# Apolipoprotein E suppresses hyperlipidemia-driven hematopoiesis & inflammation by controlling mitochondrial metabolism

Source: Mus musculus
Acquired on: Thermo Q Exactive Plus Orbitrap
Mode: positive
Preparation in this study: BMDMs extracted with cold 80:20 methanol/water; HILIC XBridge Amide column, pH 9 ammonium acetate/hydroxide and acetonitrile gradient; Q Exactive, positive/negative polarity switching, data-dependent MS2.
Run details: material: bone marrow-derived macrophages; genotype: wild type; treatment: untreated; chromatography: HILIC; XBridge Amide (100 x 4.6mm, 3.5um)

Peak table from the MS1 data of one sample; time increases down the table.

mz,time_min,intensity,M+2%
294.9291,2.40,1.1e5,-
224.0880,2.40,1.0e5,-
256.1754,2.40,9.5e4,-
266.1054,2.40,9.1e4,-
422.1950,2.40,8.8e4,-
240.0654,2.40,8.0e4,-
239.1488,2.40,5.9e4,-
323.0396,2.40,5.1e4,-
288.0872,2.40,5.1e4,-
129.1386,2.43,1.3e5,-
262.9779,2.43,6.2e4,-
316.9201,2.49,6.0e4,-
224.0948,2.49,6.0e4,-
300.9461,2.49,5.1e4,-
116.0706,2.52,8.3e5,-
350.1109,2.52,5.3e4,-
90.0550,2.55,1.2e6,-
81.0426,2.61,5.1e4,-
508.3182,2.72,4.9e4,-
123.0845,2.75,5.8e4,-
492.3239,2.81,7.8e5,5
475.2971,2.81,1.3e5,-
871.1790,2.83,1.5e5,-
873.1783,2.83,1.1e5,-
721.5062,2.86,1.5e6,11
850.2498,2.86,9.6e5,60
672.3420,2.86,3.0e5,-
701.4083,2.86,2.9e5,-
797.1604,2.86,1.8e5,67
98.4882,2.86,1.5e5,-
833.2409,2.86,1.5e5,-
724.1429,2.86,1.4e5,-
695.3577,2.89,1.6e6,10
869.3706,2.89,1.5e6,21
776.2311,2.89,1.4e6,56
885.3668,2.89,1.4e6,-
610.1838,2.89,1.3e6,35
663.4530,2.89,1.2e6,-
675.2602,2.89,1.0e6,-
684.2023,2.89,4.3e5,24
458.3148,2.89,3.7e5,-
649.1240,2.89,3.4e5,41
72.8141,2.89,3.2e5,-
758.2206,2.89,2.5e5,-
759.2212,2.89,2.2e5,-
659.2871,2.89,1.8e5,-
723.1421,2.89,1.8e5,-
72.8130,2.89,1.8e5,-
832.2397,2.89,1.6e5,-
853.5355,2.89,1.5e5,-
836.5419,2.92,1.1e6,-
429.2403,2.92,9.0e5,-
385.2739,2.92,8.7e5,-
72.7015,2.92,4.8e5,-
444.2990,2.92,4.1e5,-
518.3692,2.92,3.8e5,-
686.3571,2.92,3.8e5,-
851.5191,2.92,3.1e5,-
575.1055,2.92,3.0e5,-
419.3162,2.92,2.8e5,-
867.5151,2.92,1.9e5,-
869.5298,2.92,1.8e5,-
843.5141,2.92,1.7e5,-
849.5052,2.92,1.6e5,-
498.4527,2.92,9.6e4,-
420.3323,2.95,1.4e6,-
814.5584,2.95,1.1e6,-
443.2196,2.95,1.0e6,-
502.3413,2.95,7.8e5,-
450.3218,2.95,6.8e5,-
387.2899,2.95,6.3e5,-
488.3254,2.95,6.1e5,-
423.2511,2.95,5.0e5,-
537.5362,2.95,4.1e5,-
388.3423,2.95,4.0e5,-
371.1014,2.95,3.5e5,-
430.2831,2.95,3.3e5,-
638.3372,2.95,3.2e5,-
463.1309,2.95,2.5e5,-
458.3844,2.95,2.5e5,-
610.5245,2.95,2.3e5,-
413.2667,2.95,2.3e5,-
858.5257,2.95,2.3e5,-
345.1851,2.95,2.2e5,-
821.5325,2.95,2.0e5,-
803.5200,2.95,1.8e5,-
449.3232,2.95,1.5e5,-
223.0637,2.95,1.3e5,-
407.2790,2.97,1.3e6,-
358.2954,2.97,1.2e6,-
356.3161,2.97,1.1e6,-
339.2893,2.97,9.5e5,-
405.2628,2.97,8.0e5,-
480.1576,2.97,7.1e5,-
389.2687,2.97,6.0e5,-
452.3377,2.97,5.7e5,-
812.5419,2.97,5.4e5,-
546.3673,2.97,5.3e5,-
474.3089,2.97,5.2e5,-
369.3519,2.97,4.8e5,-
377.2327,2.97,4.7e5,-
518.3355,2.97,4.4e5,-
670.3273,2.97,4.2e5,-
415.1882,2.97,4.0e5,-
532.3509,2.97,4.0e5,-
416.2659,2.97,3.3e5,-
279.1593,2.97,3.3e5,-
417.3002,2.97,3.2e5,-
590.3924,2.97,3.2e5,-
398.3630,2.97,2.9e5,-
371.3157,2.97,2.7e5,-
425.2669,2.97,2.7e5,-
494.4416,2.97,2.7e5,-
430.3529,2.97,2.3e5,-
698.5767,2.97,2.0e5,-
198.1853,3.00,1.4e6,-
343.1541,3.00,1.3e6,-
387.1570,3.00,1.2e6,-
149.0234,3.00,1.1e6,-
404.3372,3.00,1.0e6,-
163.0754,3.00,1.0e6,-
342.3003,3.00,8.8e5,-
387.3110,3.00,7.3e5,-
169.1588,3.00,7.1e5,-
381.1103,3.00,6.9e5,-
344.2796,3.00,6.8e5,-
372.2742,3.00,6.2e5,-
325.2739,3.00,5.5e5,-
374.2903,3.00,5.4e5,-
254.2117,3.00,4.9e5,-
256.2273,3.00,4.8e5,-
361.2737,3.00,4.4e5,-
155.1431,3.00,4.4e5,-
440.4095,3.00,4.3e5,-
436.2696,3.00,4.3e5,-
396.2752,3.00,4.1e5,-
460.2933,3.00,4.1e5,-
582.4941,3.00,4.0e5,-
552.4837,3.00,3.9e5,-
538.5199,3.00,3.8e5,-
399.2154,3.00,3.8e5,-
536.5047,3.00,3.6e5,-
416.3008,3.00,3.5e5,-
538.4681,3.00,3.5e5,-
684.5608,3.00,3.5e5,-
433.2119,3.00,3.4e5,-
436.3637,3.00,3.2e5,-
419.2822,3.00,3.0e5,-
576.3759,3.00,3.0e5,-
123.1169,3.00,3.0e5,-
190.0499,3.00,2.8e5,-
388.3059,3.00,2.8e5,-
378.2490,3.00,2.8e5,-
686.5556,3.00,2.7e5,-
792.5762,3.00,2.5e5,-
432.3322,3.00,2.5e5,-
647.4503,3.00,2.3e5,-
323.2943,3.03,1.5e6,-
300.2534,3.03,1.5e6,-
675.6748,3.03,1.4e6,-
430.2567,3.03,1.3e6,-
191.1431,3.03,1.2e6,-
208.1697,3.03,1.2e6,-
723.6600,3.03,1.1e6,-
299.1620,3.03,1.0e6,-
297.2426,3.03,1.0e6,-
163.1482,3.03,9.1e5,-
408.3077,3.03,7.9e5,-
328.2846,3.03,6.8e5,-
409.2806,3.03,6.7e5,-
379.2485,3.03,6.0e5,-
443.2769,3.03,5.9e5,-
372.3108,3.03,5.7e5,-
333.2063,3.03,5.5e5,-
436.4002,3.03,5.2e5,-
612.5034,3.03,5.0e5,-
430.2432,3.03,4.9e5,-
113.0962,3.03,4.3e5,-
346.2588,3.03,4.2e5,-
149.1326,3.03,4.0e5,-
343.2845,3.03,4.0e5,-
360.3114,3.03,3.8e5,-
626.5192,3.03,3.8e5,-
368.3159,3.03,3.6e5,-
408.2378,3.03,3.6e5,-
341.3054,3.03,3.5e5,-
360.2743,3.03,3.4e5,-
783.5628,3.03,3.4e5,-
435.2112,3.03,3.3e5,-
358.2587,3.03,3.2e5,-
183.1381,3.03,3.2e5,-
342.2641,3.03,3.0e5,-
480.3896,3.03,2.6e5,-
358.3314,3.03,2.6e5,-
327.2894,3.03,2.0e5,-
368.2434,3.06,1.5e6,-
401.3409,3.06,1.4e6,-
773.4918,3.06,1.4e6,-
422.3842,3.06,1.3e6,-
328.2483,3.06,1.1e6,-
354.3366,3.06,1.1e6,-
283.2270,3.06,1.1e6,-
355.2241,3.06,1.0e6,-
354.2850,3.06,9.9e5,-
370.2951,3.06,8.8e5,-
316.2482,3.06,8.3e5,-
438.2847,3.06,7.9e5,-
451.1861,3.06,7.8e5,-
480.4256,3.06,7.4e5,-
307.1670,3.06,7.2e5,-
378.3580,3.06,7.0e5,-
429.2972,3.06,6.8e5,-
487.3397,3.06,6.4e5,-
568.4776,3.06,6.4e5,-
389.1727,3.06,6.4e5,-
418.3163,3.06,6.3e5,-
269.0997,3.06,6.1e5,-
423.2742,3.06,5.6e5,-
795.5635,3.06,5.0e5,-
352.2695,3.06,4.8e5,-
421.3171,3.06,4.8e5,-
596.5090,3.06,4.3e5,-
251.2007,3.06,4.3e5,-
410.2536,3.06,4.3e5,-
329.2684,3.06,4.0e5,-
311.2580,3.06,3.9e5,-
656.5303,3.06,3.9e5,-
383.3313,3.06,3.2e5,-
388.2692,3.06,3.0e5,-
223.0967,3.06,2.9e5,-
432.2958,3.06,2.4e5,-
517.3505,3.08,1.6e6,-
554.4620,3.08,1.4e6,-
458.3471,3.08,1.3e6,-
414.3208,3.08,1.1e6,-
473.3239,3.08,1.1e6,-
382.2225,3.08,1.0e6,-
322.2587,3.08,1.0e6,-
531.3662,3.08,9.4e5,-
399.3082,3.08,9.4e5,-
352.2482,3.08,8.4e5,-
619.4173,3.08,8.4e5,-
371.2555,3.08,8.1e5,-
575.3917,3.08,8.0e5,-
330.2638,3.08,7.3e5,-
333.2997,3.08,7.1e5,-
357.2397,3.08,7.0e5,-
385.2936,3.08,6.9e5,-
381.3156,3.08,6.6e5,-
408.3312,3.08,6.5e5,-
314.2326,3.08,6.0e5,-
377.3261,3.08,5.5e5,-
293.1515,3.08,5.4e5,-
237.1850,3.08,5.4e5,-
98.3202,3.08,5.4e5,-
348.3104,3.08,5.0e5,-
335.2220,3.08,4.3e5,-
281.2478,3.08,4.3e5,-
378.2132,3.08,4.0e5,-
399.3246,3.08,3.9e5,-
299.2581,3.08,3.8e5,-
346.2221,3.08,3.7e5,-
370.3316,3.08,3.6e5,-
355.2840,3.08,3.5e5,-
418.2433,3.08,3.4e5,-
367.3358,3.08,3.2e5,-
284.2223,3.08,3.1e5,-
313.2740,3.08,2.2e5,-
356.2794,3.11,1.4e6,-
561.3760,3.11,1.4e6,-
502.3739,3.11,1.4e6,-
300.2169,3.11,1.3e6,-
605.4025,3.11,1.3e6,-
487.3607,3.11,1.2e6,-
449.2872,3.11,1.2e6,-
598.4886,3.11,1.2e6,-
334.2950,3.11,1.2e6,-
253.2163,3.11,1.1e6,-
429.3186,3.11,9.7e5,-
431.2769,3.11,9.5e5,-
642.5142,3.11,8.4e5,-
271.2269,3.11,7.7e5,-
319.2842,3.11,7.7e5,-
523.3040,3.11,6.8e5,-
452.3587,3.11,6.3e5,-
302.1963,3.11,5.9e5,-
364.3062,3.11,5.8e5,-
277.1436,3.11,5.8e5,-
599.3898,3.11,5.6e5,-
295.1541,3.11,5.4e5,-
283.1904,3.11,5.3e5,-
324.2544,3.11,5.0e5,-
313.2369,3.11,4.9e5,-
663.4429,3.11,4.9e5,-
267.2319,3.11,4.5e5,-
330.2272,3.11,4.3e5,-
312.1805,3.11,4.0e5,-
387.2505,3.11,3.9e5,-
311.2211,3.11,3.4e5,-
321.2273,3.11,3.3e5,-
700.5553,3.11,3.0e5,-
374.2539,3.11,3.0e5,-
371.2776,3.11,2.8e5,-
392.2434,3.11,2.4e5,-
352.3058,3.14,1.4e6,-
382.3164,3.14,1.2e6,-
546.4008,3.14,1.2e6,-
303.2529,3.14,1.1e6,-
649.4278,3.14,1.0e6,-
227.1643,3.14,8.0e5,-
686.5389,3.14,7.0e5,-
531.3871,3.14,6.9e5,-
473.3448,3.14,6.8e5,-
357.3000,3.14,6.5e5,-
329.2086,3.14,5.9e5,-
567.3292,3.14,5.9e5,-
294.1550,3.14,5.8e5,-
611.3545,3.14,5.6e5,-
341.2087,3.14,5.5e5,-
384.2379,3.14,5.3e5,-
277.1282,3.14,5.0e5,-
360.2382,3.14,4.3e5,-
373.2348,3.14,3.8e5,-
288.2535,3.14,3.7e5,-
281.2114,3.14,2.8e5,-
402.2853,3.14,2.6e5,-
357.2038,3.14,2.2e5,-
285.0945,3.17,1.4e6,-
338.2537,3.17,1.4e6,-
289.2374,3.17,1.3e6,-
475.3033,3.17,1.3e6,-
242.2115,3.17,1.3e6,-
294.2639,3.17,1.2e6,-
537.3400,3.17,1.1e6,-
286.2015,3.17,1.1e6,-
672.5249,3.17,1.0e6,-
272.1859,3.17,1.0e6,-
590.4264,3.17,1.0e6,-
716.5503,3.17,1.0e6,-
415.2455,3.17,9.7e5,-
461.2878,3.17,9.1e5,-
634.4520,3.17,9.0e5,-
230.1751,3.17,8.6e5,-
693.4528,3.17,8.2e5,-
367.2117,3.17,8.0e5,-
581.3661,3.17,7.7e5,-
327.1927,3.17,7.2e5,-
417.2611,3.17,6.8e5,-
284.1494,3.17,6.3e5,-
308.2067,3.17,6.3e5,-
737.4779,3.17,5.8e5,-
239.2006,3.17,5.8e5,-
730.5658,3.17,5.2e5,-
318.2274,3.17,4.2e5,-
270.2430,3.17,4.0e5,-
358.2221,3.17,3.9e5,-
308.2432,3.17,3.9e5,-
257.2113,3.17,3.7e5,-
299.2215,3.17,3.3e5,-
183.1744,3.17,3.2e5,-
362.2904,3.17,3.1e5,-
607.3817,3.20,1.5e6,-
665.4232,3.20,1.5e6,-
283.1669,3.20,1.5e6,-
249.2062,3.20,1.2e6,-
723.4633,3.20,1.1e6,-
267.1229,3.20,1.1e6,-
277.2010,3.20,1.0e6,-
309.1463,3.20,1.0e6,-
266.2327,3.20,1.0e6,-
315.1570,3.20,9.8e5,-
505.3140,3.20,9.6e5,-
280.2483,3.20,9.2e5,-
625.3915,3.20,8.9e5,-
213.1485,3.20,8.7e5,-
323.1619,3.20,8.0e5,-
760.5761,3.20,7.5e5,-
350.2899,3.20,7.3e5,-
373.2199,3.20,6.6e5,-
171.1380,3.20,6.2e5,-
255.1591,3.20,5.9e5,-
678.4774,3.20,5.8e5,-
267.1955,3.20,5.5e5,-
426.3423,3.20,5.5e5,-
336.2742,3.20,4.7e5,-
225.1848,3.20,4.6e5,-
359.1828,3.20,4.5e5,-
121.0647,3.20,4.4e5,-
269.1749,3.20,4.2e5,-
299.1839,3.20,4.2e5,-
314.1960,3.20,4.1e5,-
304.2118,3.20,4.0e5,-
405.1678,3.20,4.0e5,-
301.2375,3.20,3.9e5,-
300.1805,3.20,3.8e5,-
263.1855,3.20,3.7e5,-
337.1418,3.20,3.5e5,-
243.1957,3.20,3.1e5,-
241.1435,3.22,1.6e6,-
688.5191,3.22,1.5e6,-
